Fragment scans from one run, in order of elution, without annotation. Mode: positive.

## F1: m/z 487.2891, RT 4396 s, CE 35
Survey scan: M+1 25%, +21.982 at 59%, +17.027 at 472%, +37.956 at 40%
209.9806 / 19
294.2766 / 18
301.3401 / 18
344.1475 / 15
351.1848 / 26
380.8152 / 31
392.1314 / 35
419.2146 / 20
469.4205 / 17
470.3192 / 100

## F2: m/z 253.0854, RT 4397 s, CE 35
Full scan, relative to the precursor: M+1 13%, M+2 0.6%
128.8924 / 9
130.0439 / 18
150.9693 / 60
151.9927 / 100
152.9741 / 74
226.0297 / 8
227.1307 / 14
237.1716 / 7
238.9663 / 21
240.1124 / 22

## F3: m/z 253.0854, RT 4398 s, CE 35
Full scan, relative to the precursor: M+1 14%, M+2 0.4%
128.8771 / 10
129.9907 / 14
151.0362 / 71
152.0014 / 95
152.9954 / 100
185.1062 / 6
227.1493 / 12
237.1294 / 7
239.0779 / 12
240.0929 / 30

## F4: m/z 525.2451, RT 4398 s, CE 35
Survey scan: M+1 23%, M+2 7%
354.3589 / 9
398.1460 / 38
398.7800 / 100
408.2366 / 7
414.8065 / 5
436.9224 / 8
465.2891 / 11
479.2285 / 5
481.4921 / 8
507.2976 / 18

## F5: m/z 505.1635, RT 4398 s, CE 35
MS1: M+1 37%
147.0066 / 34
242.0314 / 27
254.0988 / 36
282.3509 / 37
316.3389 / 27
419.2647 / 26
425.6519 / 37
449.3619 / 34
488.3194 / 24
489.4409 / 100

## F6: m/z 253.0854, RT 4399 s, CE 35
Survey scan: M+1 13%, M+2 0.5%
128.9023 / 14
130.0043 / 16
151.0015 / 78
151.9704 / 100
152.9816 / 82
199.1995 / 10
226.1563 / 13
227.1386 / 14
239.0439 / 17
240.0020 / 31

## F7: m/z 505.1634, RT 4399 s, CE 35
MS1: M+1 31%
254.0443 / 86
255.2216 / 60
264.2244 / 56
425.3171 / 52
426.2884 / 59
435.1819 / 50
447.3047 / 72
488.3542 / 85
489.4125 / 100
498.7149 / 58

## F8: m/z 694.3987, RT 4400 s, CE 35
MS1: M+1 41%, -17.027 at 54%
261.2404 / 57
335.2038 / 37
353.1991 / 100
441.8809 / 22
497.2651 / 26
514.9826 / 30
519.9694 / 18
555.9162 / 27
676.1168 / 53
677.0536 / 38

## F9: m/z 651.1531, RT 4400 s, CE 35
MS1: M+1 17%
271.0559 / 100
433.1541 / 5
439.2970 / 5
453.3762 / 5
519.1428 / 60
524.4309 / 36
565.1353 / 5

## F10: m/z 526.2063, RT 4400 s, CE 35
291.9441 / 56
339.3191 / 54
398.4875 / 73
400.4163 / 100
452.1907 / 67
466.2021 / 49
498.2908 / 54
507.4388 / 79
508.4736 / 87
517.5610 / 56

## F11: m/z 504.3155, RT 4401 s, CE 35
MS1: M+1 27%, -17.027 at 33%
180.1103 / 33
242.0081 / 36
279.2284 / 32
403.1436 / 35
461.1321 / 40
468.3749 / 71
485.8167 / 100
486.5069 / 39
487.1422 / 25
488.9491 / 28

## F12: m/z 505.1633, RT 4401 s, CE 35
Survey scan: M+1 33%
253.1873 / 44
254.0321 / 35
255.2350 / 60
263.3232 / 100
284.8673 / 15
425.2228 / 26
425.9510 / 41
446.9299 / 17
449.2040 / 28
489.4308 / 74

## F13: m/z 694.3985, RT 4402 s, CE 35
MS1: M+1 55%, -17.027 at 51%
243.2786 / 32
335.4138 / 26
353.2562 / 100
442.1156 / 31
514.6953 / 26
535.4637 / 25
562.2313 / 25
653.2456 / 46
676.3315 / 75
677.1946 / 24

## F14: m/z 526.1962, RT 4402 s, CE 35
294.2496 / 19
399.0725 / 65
400.1073 / 100
400.7631 / 37
466.3306 / 27
468.3437 / 17
480.3655 / 20
507.4156 / 25
508.2781 / 35
509.1799 / 31

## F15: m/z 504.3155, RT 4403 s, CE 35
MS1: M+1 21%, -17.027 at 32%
266.2594 / 43
298.2222 / 56
369.4374 / 86
403.2840 / 100
442.2168 / 83
443.2322 / 65
459.2461 / 68
460.8246 / 68
476.7711 / 72
487.5373 / 46

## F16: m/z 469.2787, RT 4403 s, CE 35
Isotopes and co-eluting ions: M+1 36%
159.0853 / 14
215.1742 / 27
233.1615 / 19
305.3458 / 12
307.1974 / 100
323.2650 / 12
341.3137 / 13
415.3206 / 25
433.3354 / 14
451.1633 / 40

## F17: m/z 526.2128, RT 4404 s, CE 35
329.1423 / 6
346.1635 / 7
398.7166 / 40
399.6667 / 100
400.7404 / 20
410.3925 / 6
459.4270 / 6
491.2444 / 6
499.6531 / 7
507.8299 / 19

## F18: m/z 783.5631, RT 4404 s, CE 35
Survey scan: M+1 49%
287.2001 / 22
321.0078 / 23
403.2017 / 100
471.1868 / 20
503.4810 / 17
521.8146 / 26
531.3082 / 24
651.3220 / 47
762.4842 / 54
765.2850 / 35

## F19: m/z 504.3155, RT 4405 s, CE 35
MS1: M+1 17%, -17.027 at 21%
208.1008 / 37
278.0695 / 18
297.2383 / 26
358.3853 / 100
445.3703 / 32
459.3384 / 22
460.1543 / 34
486.3426 / 59
487.5078 / 20
488.8422 / 56

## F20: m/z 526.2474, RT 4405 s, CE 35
362.1171 / 40
368.3788 / 51
398.2556 / 85
400.7272 / 73
408.1401 / 100
466.0715 / 55
483.1076 / 39
507.8340 / 45
508.4916 / 99
509.4741 / 74

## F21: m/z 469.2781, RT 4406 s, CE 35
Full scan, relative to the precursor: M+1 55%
173.1290 / 21
215.1881 / 39
231.2021 / 18
233.1450 / 17
307.2815 / 100
341.2245 / 19
359.3020 / 16
415.3007 / 42
433.3486 / 25
451.3372 / 61

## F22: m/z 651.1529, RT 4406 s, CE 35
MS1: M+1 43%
271.0314 / 100
398.0282 / 5
399.0892 / 5
433.0986 / 4
453.2385 / 4
519.0932 / 62
524.4355 / 91
565.0467 / 5

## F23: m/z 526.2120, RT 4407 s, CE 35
399.1642 / 55
400.2059 / 100
468.2366 / 5
507.9937 / 22
508.9534 / 6

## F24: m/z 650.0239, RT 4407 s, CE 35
307.9272 / 6
352.0621 / 16
397.9658 / 100
524.0850 / 50
603.8807 / 19
631.4769 / 5

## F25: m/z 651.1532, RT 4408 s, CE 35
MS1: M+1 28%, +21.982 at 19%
271.0198 / 82
398.1190 / 5
433.1382 / 5
519.1459 / 52
524.5102 / 100
565.0438 / 5

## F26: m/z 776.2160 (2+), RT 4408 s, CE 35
507.0068 / 80
525.0204 / 63
549.3325 / 43
550.2805 / 46
565.4725 / 37
649.4818 / 36
718.3789 / 47
758.1149 / 69
759.0076 / 100
759.6083 / 35

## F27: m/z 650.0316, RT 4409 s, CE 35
352.0378 / 9
398.0676 / 100
524.0598 / 48
603.9821 / 16

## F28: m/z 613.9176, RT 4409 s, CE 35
253.0383 / 32
307.2056 / 23
343.8798 / 30
361.0513 / 24
490.0011 / 19
499.1974 / 21
568.1791 / 24
595.3243 / 100
596.2192 / 34
603.1848 / 27

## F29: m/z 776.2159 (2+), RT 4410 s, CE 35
469.1487 / 36
488.3218 / 30
506.9235 / 49
524.1441 / 100
525.1108 / 55
650.3106 / 30
705.1415 / 30
741.3643 / 31
744.1531 / 36
758.7868 / 63

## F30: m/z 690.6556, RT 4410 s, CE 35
297.0699 / 50
425.0929 / 70
437.0237 / 52
438.1337 / 46
556.2012 / 56
600.3636 / 87
632.6716 / 57
647.4365 / 61
672.3553 / 100
673.4809 / 50

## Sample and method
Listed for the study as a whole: Petroselinum crispum, blank sample
Mass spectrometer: LTQ-FT (Thermo Fisher Scientific)
Sample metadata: cultivar: Paramount; treatment: greenhouse grown, 34S labeled; organism: Petroselinum crispum; tissue: shoot
Project: LC-MS analysis of parsley
